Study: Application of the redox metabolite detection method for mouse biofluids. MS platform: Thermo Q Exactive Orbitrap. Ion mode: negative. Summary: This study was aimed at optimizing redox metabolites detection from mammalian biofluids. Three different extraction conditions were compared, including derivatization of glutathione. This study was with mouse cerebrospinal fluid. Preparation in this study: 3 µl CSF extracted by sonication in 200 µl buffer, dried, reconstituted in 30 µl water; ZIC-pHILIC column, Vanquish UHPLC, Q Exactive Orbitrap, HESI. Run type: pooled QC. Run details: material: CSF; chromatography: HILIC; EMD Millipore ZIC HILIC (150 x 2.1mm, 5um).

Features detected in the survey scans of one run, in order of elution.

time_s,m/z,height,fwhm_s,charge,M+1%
938,89.024,3.4e5,24,-,-
938,149.010,2.9e4,63,-,-
940,115.076,3.2e5,8,-,-
940,204.913,6.8e4,398,-,-
940,194.940,2.9e4,15,-,-
941,262.908,9.7e4,415,-,-
941,96.977,7.1e4,20,-,-
941,238.889,3.2e4,12,-,-
944,129.019,2.4e5,33,-,-
944,117.019,2.1e5,23,-,-
947,135.030,3.2e5,11,-,-
947,199.008,2.8e4,8,-,-
949,169.087,3.4e4,18,-,-
950,172.143,3.4e4,33,-,-
950,134.047,3.1e4,14,-,-
952,220.147,3.5e4,5,-,-
953,312.914,2.8e4,8,-,-
958,89.024,3.5e5,33,-,-
958,134.047,3.0e4,6,-,-
961,145.123,3.2e4,163,-,-
962,93.019,2.9e4,11,-,-
964,135.030,3.1e5,12,-,-
964,244.906,4.7e4,15,-,-
965,425.971,2.7e4,16,-,-
967,129.019,2.1e5,9,-,-
967,173.082,2.7e4,98,-,-
968,228.992,5.5e4,12,-,-
973,93.019,3.0e4,9,-,-
976,94.993,2.1e5,110,-,-
979,148.962,3.2e4,92,-,-
980,129.019,2.0e5,14,-,-
980,96.977,6.9e4,33,-,-
980,194.082,3.2e4,84,-,-
982,147.030,1.9e5,9,-,-
984,90.971,2.3e5,39,-,-
984,329.925,3.5e4,9,-,-
985,94.993,2.5e5,9,-,-
985,117.019,2.0e5,56,-,-
987,135.030,3.2e5,15,-,-
987,166.957,2.8e4,15,-,-
988,154.960,8.1e4,71,-,-
988,134.047,3.2e4,32,-,-
988,93.019,2.9e4,21,-,-
990,96.977,6.7e4,8,-,-
990,169.087,3.6e4,54,-,-
996,115.076,2.8e5,18,-,-
996,212.002,3.2e4,29,-,-
998,397.964,6.0e4,33,-,-
999,135.030,3.2e5,12,-,-
999,308.981,3.0e4,3,-,-
1000,147.030,2.0e5,18,-,-
1000,159.066,2.8e4,91,-,-
1002,94.993,2.5e5,20,-,-
1002,128.035,1.9e5,24,-,-
1002,127.076,3.6e4,374,-,-
1003,115.076,2.9e5,6,-,-
1003,185.118,3.0e4,30,-,-
1003,298.047,2.9e4,9,-,-
1003,438.929,2.9e4,24,-,-
1005,416.947,9.9e4,55,-,-
1006,303.974,7.4e4,31,-,-
1006,96.977,5.5e4,17,-,-
1006,307.989,4.0e4,39,-,-
1006,134.047,2.9e4,8,-,-
1008,259.984,9.7e4,31,-,-
1009,151.040,1.3e5,98,-,-
1011,178.096,2.9e4,33,-,-
1012,94.993,2.6e5,5,-,-
1014,90.971,2.2e5,44,-,-
1014,350.976,1.3e5,31,-,-
1017,89.024,3.3e5,53,-,-
1017,394.986,2.7e4,21,-,-
1018,372.957,4.2e4,30,-,-
1018,93.019,2.7e4,14,-,-
1018,394.938,2.7e4,35,-,-
1019,257.981,8.8e4,8,1,24
1019,426.938,3.2e4,6,-,-
1020,229.976,4.2e4,20,-,-
1020,174.955,3.1e4,33,-,-
1024,169.087,3.2e4,17,-,-
1024,166.041,2.8e4,29,-,-
1026,312.915,2.9e4,3,-,-
1027,115.076,3.0e5,8,-,-
1029,332.897,4.4e4,21,-,-
1030,121.041,2.9e4,60,-,-
1032,93.019,2.8e4,12,-,-
1032,232.937,2.7e4,17,-,-
1035,121.029,2.3e5,9,-,-
1036,314.886,1.0e5,190,-,-
1036,112.986,3.4e4,53,-,-
1038,115.076,2.9e5,15,-,-
1038,99.009,1.2e5,155,-,-
1038,93.019,2.7e4,11,-,-
1039,135.971,3.5e5,21,-,-
1039,397.964,3.4e4,5,-,-
1039,426.955,3.2e4,6,-,-
1039,307.989,3.1e4,5,-,-
1039,161.046,2.9e4,137,-,-
1041,94.993,3.0e5,11,-,-
1042,110.025,2.5e5,130,1,6
1042,128.035,2.0e5,38,-,-
1042,150.002,2.9e4,100,-,-
1044,129.019,2.1e5,78,1,7
1044,147.030,2.0e5,60,-,-
1044,365.993,5.7e4,20,-,-
1044,169.087,3.7e4,21,-,-
1045,154.947,1.4e5,104,-,-
1045,134.047,3.1e4,8,-,-
1047,94.993,3.0e5,6,-,-
1047,90.971,2.3e5,14,-,-
1047,328.925,1.9e5,208,-,-
1047,406.903,1.0e5,151,-,-
1048,96.977,6.3e4,18,-,-
1050,93.019,3.5e4,35,-,-
1056,135.030,2.8e5,6,-,-
1057,426.937,3.7e4,8,-,-
1057,294.135,3.1e4,14,-,-
1059,158.909,2.8e4,32,-,-
1060,115.076,2.8e5,18,-,-
1060,92.022,5.2e4,285,-,-
1062,121.030,2.6e5,32,-,-
1062,156.908,9.1e4,36,-,-
1063,96.977,6.2e4,8,-,-
1063,173.082,3.3e4,38,-,-
1065,239.140,3.5e4,23,-,-
1066,110.025,2.2e5,15,-,-
1066,117.019,1.9e5,53,1,6
1066,168.961,3.4e4,66,-,-
1068,160.910,3.0e4,36,-,-
1070,129.019,1.9e5,26,-,-
1070,147.030,1.7e5,24,-,-
1073,89.024,3.4e5,45,-,-
1073,94.993,3.4e5,21,-,-
1073,116.929,7.1e4,56,-,-
1073,74.991,6.7e4,155,-,-
1073,134.047,3.1e4,12,-,-
1076,115.076,2.9e5,21,-,-
1077,395.969,3.4e5,5,1,9
1077,94.993,3.2e5,5,-,-
1077,306.985,2.1e5,3,1,18
1077,426.938,4.0e4,3,-,-
1080,135.030,3.0e5,9,-,-
1080,250.948,2.0e5,199,-,-
1080,154.960,1.1e5,151,-,-
1082,94.993,3.4e5,6,-,-
1082,254.919,1.4e5,195,-,-
1083,336.868,4.6e4,63,-,-
1083,212.002,2.8e4,44,-,-
1085,178.096,3.2e4,27,-,-
1085,134.047,2.8e4,9,-,-
1088,94.993,3.6e5,6,-,-
1088,169.087,3.9e4,81,-,-
1089,96.977,6.4e4,35,-,-
1089,137.024,3.5e4,42,-,-
1091,187.098,3.2e4,133,-,-
1092,93.019,3.0e4,18,-,-
1092,326.188,2.8e4,4,-,-
1095,115.076,2.8e5,15,-,-
1095,220.147,3.1e4,5,-,-
1095,134.047,2.9e4,15,-,-
1097,129.019,1.9e5,68,-,-
1100,194.906,7.3e4,89,-,-
1101,135.030,3.5e5,11,-,-
1103,89.024,3.7e5,32,-,-
1103,110.025,2.4e5,20,-,-
1103,111.009,1.8e5,163,-,-
1103,88.004,1.2e5,238,-,-
1103,376.861,7.6e4,50,-,-
1103,91.040,3.8e4,127,-,-
1103,298.047,2.7e4,6,-,-
1107,118.009,3.1e4,62,-,-
1109,135.030,3.1e5,9,-,-
1109,116.080,2.8e4,77,-,-
1112,166.054,6.8e4,74,-,-
1113,100.986,2.1e5,26,-,-
1116,172.970,1.6e5,178,-,-
1116,122.033,3.1e4,63,-,-
1116,93.019,3.0e4,11,-,-
1119,94.993,3.6e5,12,-,-
1119,354.879,6.3e4,180,-,-
1123,395.969,2.0e5,5,-,-
1123,306.985,1.1e5,3,1,11
1123,396.961,1.1e5,5,1,14
1124,416.947,1.0e5,5,-,-
1124,276.901,3.0e4,43,-,-
1125,294.912,6.0e4,117,-,-
1128,93.019,2.7e4,8,-,-
1130,89.024,3.4e5,15,-,-
1130,116.929,7.9e4,68,-,-
1130,145.014,6.1e4,45,-,-
1133,234.945,5.4e4,38,-,-
1133,93.019,3.8e4,5,-,-
1133,176.942,3.0e4,103,-,-
1134,94.993,3.8e5,11,-,-
1134,194.952,8.9e4,164,-,-
1134,111.020,3.3e4,95,-,-
1137,310.878,4.2e4,27,-,-
1139,316.894,4.9e4,41,-,-
1140,244.906,4.7e4,23,-,-
1142,122.968,2.3e5,45,-,-
